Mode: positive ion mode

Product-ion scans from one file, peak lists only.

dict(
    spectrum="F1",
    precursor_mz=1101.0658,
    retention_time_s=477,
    mzs=np.array([1101.066]),
    intensities=np.array([100])
)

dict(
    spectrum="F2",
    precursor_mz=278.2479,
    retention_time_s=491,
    mzs=np.array([278.248]),
    intensities=np.array([100])
)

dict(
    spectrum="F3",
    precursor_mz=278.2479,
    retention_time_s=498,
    mzs=np.array([278.248]),
    intensities=np.array([100])
)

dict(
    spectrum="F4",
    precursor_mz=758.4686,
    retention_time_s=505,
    mzs=np.array([758.469]),
    intensities=np.array([100])
)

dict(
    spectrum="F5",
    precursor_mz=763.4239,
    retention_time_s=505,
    mzs=np.array([763.424]),
    intensities=np.array([100])
)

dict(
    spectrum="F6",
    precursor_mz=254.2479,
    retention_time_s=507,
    mzs=np.array([254.248]),
    intensities=np.array([100])
)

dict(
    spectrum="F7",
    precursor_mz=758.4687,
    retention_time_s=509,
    mzs=np.array([758.469]),
    intensities=np.array([100])
)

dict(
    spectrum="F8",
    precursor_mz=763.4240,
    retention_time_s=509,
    mzs=np.array([763.424]),
    intensities=np.array([100])
)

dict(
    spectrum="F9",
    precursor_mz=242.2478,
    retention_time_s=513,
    mzs=np.array([242.248]),
    intensities=np.array([100])
)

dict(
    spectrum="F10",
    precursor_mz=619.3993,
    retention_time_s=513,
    mzs=np.array([619.399]),
    intensities=np.array([100])
)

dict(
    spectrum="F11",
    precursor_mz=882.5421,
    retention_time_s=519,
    mzs=np.array([882.542]),
    intensities=np.array([100])
)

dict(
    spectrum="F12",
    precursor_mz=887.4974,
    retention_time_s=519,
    mzs=np.array([887.497]),
    intensities=np.array([100])
)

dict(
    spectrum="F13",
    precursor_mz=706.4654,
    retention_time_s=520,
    mzs=np.array([706.465]),
    intensities=np.array([100])
)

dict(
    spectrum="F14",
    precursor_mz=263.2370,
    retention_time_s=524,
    mzs=np.array([263.237]),
    intensities=np.array([100])
)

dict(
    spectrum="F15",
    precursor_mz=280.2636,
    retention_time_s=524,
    mzs=np.array([280.264]),
    intensities=np.array([100])
)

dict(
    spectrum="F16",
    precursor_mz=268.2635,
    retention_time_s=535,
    mzs=np.array([268.264]),
    intensities=np.array([100])
)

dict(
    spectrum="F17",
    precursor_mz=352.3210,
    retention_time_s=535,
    mzs=np.array([352.321]),
    intensities=np.array([100])
)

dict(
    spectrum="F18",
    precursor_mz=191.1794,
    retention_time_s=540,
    mzs=np.array([191.179]),
    intensities=np.array([100])
)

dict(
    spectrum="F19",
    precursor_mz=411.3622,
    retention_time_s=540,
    mzs=np.array([411.362]),
    intensities=np.array([100])
)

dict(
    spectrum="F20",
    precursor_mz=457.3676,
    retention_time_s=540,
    mzs=np.array([457.367]),
    intensities=np.array([100])
)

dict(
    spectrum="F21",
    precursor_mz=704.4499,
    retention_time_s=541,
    mzs=np.array([704.450]),
    intensities=np.array([100])
)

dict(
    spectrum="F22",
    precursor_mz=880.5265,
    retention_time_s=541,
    mzs=np.array([880.527]),
    intensities=np.array([100])
)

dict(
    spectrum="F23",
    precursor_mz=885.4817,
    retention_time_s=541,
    mzs=np.array([885.482]),
    intensities=np.array([100])
)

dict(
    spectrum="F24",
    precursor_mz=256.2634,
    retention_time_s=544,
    mzs=np.array([256.263]),
    intensities=np.array([100])
)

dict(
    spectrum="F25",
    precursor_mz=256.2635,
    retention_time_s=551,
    mzs=np.array([256.264]),
    intensities=np.array([100])
)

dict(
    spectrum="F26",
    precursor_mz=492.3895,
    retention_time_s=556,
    mzs=np.array([492.390]),
    intensities=np.array([100])
)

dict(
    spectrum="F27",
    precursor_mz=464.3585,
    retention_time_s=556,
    mzs=np.array([464.359]),
    intensities=np.array([100])
)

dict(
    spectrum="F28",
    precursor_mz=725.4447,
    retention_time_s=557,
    mzs=np.array([725.445]),
    intensities=np.array([100])
)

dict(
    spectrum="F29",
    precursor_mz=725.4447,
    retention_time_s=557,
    mzs=np.array([74.095,117.917,236.955,331.675,725.445]),
    intensities=np.array([57,49,42,42,100])
)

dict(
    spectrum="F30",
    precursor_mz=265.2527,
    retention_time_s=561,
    mzs=np.array([265.253]),
    intensities=np.array([100])
)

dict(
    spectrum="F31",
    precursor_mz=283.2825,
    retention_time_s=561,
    mzs=np.array([282.280,283.283]),
    intensities=np.array([100,20])
)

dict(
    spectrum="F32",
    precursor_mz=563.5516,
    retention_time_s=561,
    mzs=np.array([563.552]),
    intensities=np.array([100])
)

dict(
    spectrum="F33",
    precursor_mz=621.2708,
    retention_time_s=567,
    mzs=np.array([620.263,621.271]),
    intensities=np.array([2,100])
)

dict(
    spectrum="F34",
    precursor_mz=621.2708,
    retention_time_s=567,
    mzs=np.array([109.125,276.790,431.184,445.198,446.211,447.219,475.217,533.258,561.252,621.271]),
    intensities=np.array([8,8,12,8,15,17,8,18,21,100])
)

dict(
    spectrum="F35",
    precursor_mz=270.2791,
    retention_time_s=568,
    mzs=np.array([270.279]),
    intensities=np.array([100])
)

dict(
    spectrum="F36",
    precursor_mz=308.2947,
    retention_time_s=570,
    mzs=np.array([308.295]),
    intensities=np.array([100])
)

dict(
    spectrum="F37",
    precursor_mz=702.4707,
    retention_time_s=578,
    mzs=np.array([702.471]),
    intensities=np.array([100])
)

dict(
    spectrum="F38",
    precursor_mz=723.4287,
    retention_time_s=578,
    mzs=np.array([723.429]),
    intensities=np.array([100])
)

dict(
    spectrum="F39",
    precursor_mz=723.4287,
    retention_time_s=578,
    mzs=np.array([74.091,88.101,113.933,144.900,290.723,382.898,723.428]),
    intensities=np.array([21,18,17,18,20,18,100])
)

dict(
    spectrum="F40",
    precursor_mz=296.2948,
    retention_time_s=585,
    mzs=np.array([296.295]),
    intensities=np.array([100])
)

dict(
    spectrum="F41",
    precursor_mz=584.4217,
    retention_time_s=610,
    mzs=np.array([583.415,584.422]),
    intensities=np.array([23,100])
)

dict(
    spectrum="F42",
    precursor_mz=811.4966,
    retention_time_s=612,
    mzs=np.array([811.497]),
    intensities=np.array([100])
)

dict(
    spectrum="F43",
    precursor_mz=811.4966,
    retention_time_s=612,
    mzs=np.array([59.025,425.393,519.287,811.491]),
    intensities=np.array([27,27,29,100])
)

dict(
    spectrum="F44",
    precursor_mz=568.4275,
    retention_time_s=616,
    mzs=np.array([567.420,568.428]),
    intensities=np.array([28,100])
)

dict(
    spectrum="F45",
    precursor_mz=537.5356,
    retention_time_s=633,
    mzs=np.array([537.536]),
    intensities=np.array([100])
)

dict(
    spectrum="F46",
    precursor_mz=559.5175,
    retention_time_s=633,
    mzs=np.array([559.517]),
    intensities=np.array([100])
)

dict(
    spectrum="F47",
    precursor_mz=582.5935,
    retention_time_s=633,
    mzs=np.array([582.593]),
    intensities=np.array([100])
)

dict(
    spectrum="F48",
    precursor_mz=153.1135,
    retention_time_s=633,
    mzs=np.array([152.118,153.113]),
    intensities=np.array([24,100])
)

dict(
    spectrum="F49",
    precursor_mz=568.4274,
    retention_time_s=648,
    mzs=np.array([567.420,568.427]),
    intensities=np.array([14,100])
)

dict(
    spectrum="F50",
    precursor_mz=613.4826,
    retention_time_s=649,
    mzs=np.array([613.482]),
    intensities=np.array([100])
)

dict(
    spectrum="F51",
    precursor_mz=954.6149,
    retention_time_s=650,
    mzs=np.array([954.615]),
    intensities=np.array([100])
)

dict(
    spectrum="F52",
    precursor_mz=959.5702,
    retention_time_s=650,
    mzs=np.array([959.570]),
    intensities=np.array([100])
)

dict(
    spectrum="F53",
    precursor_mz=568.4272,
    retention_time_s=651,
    mzs=np.array([567.420,568.427]),
    intensities=np.array([35,100])
)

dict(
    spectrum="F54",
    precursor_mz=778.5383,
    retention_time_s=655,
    mzs=np.array([778.538]),
    intensities=np.array([100])
)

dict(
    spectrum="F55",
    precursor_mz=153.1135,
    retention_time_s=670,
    mzs=np.array([152.118,153.114]),
    intensities=np.array([26,100])
)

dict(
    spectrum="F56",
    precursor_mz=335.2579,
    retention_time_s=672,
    mzs=np.array([335.258]),
    intensities=np.array([100])
)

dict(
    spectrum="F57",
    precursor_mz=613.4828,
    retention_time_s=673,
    mzs=np.array([613.483]),
    intensities=np.array([100])
)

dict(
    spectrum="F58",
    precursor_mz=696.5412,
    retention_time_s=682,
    mzs=np.array([696.541]),
    intensities=np.array([100])
)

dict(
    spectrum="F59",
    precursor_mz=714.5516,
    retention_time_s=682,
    mzs=np.array([714.552]),
    intensities=np.array([100])
)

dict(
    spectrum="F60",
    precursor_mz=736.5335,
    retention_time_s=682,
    mzs=np.array([736.534]),
    intensities=np.array([100])
)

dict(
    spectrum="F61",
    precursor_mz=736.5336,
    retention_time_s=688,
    mzs=np.array([736.533]),
    intensities=np.array([100])
)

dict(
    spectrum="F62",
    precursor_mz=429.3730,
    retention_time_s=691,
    mzs=np.array([429.373]),
    intensities=np.array([100])
)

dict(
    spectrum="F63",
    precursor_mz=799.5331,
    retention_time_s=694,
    mzs=np.array([799.533]),
    intensities=np.array([100])
)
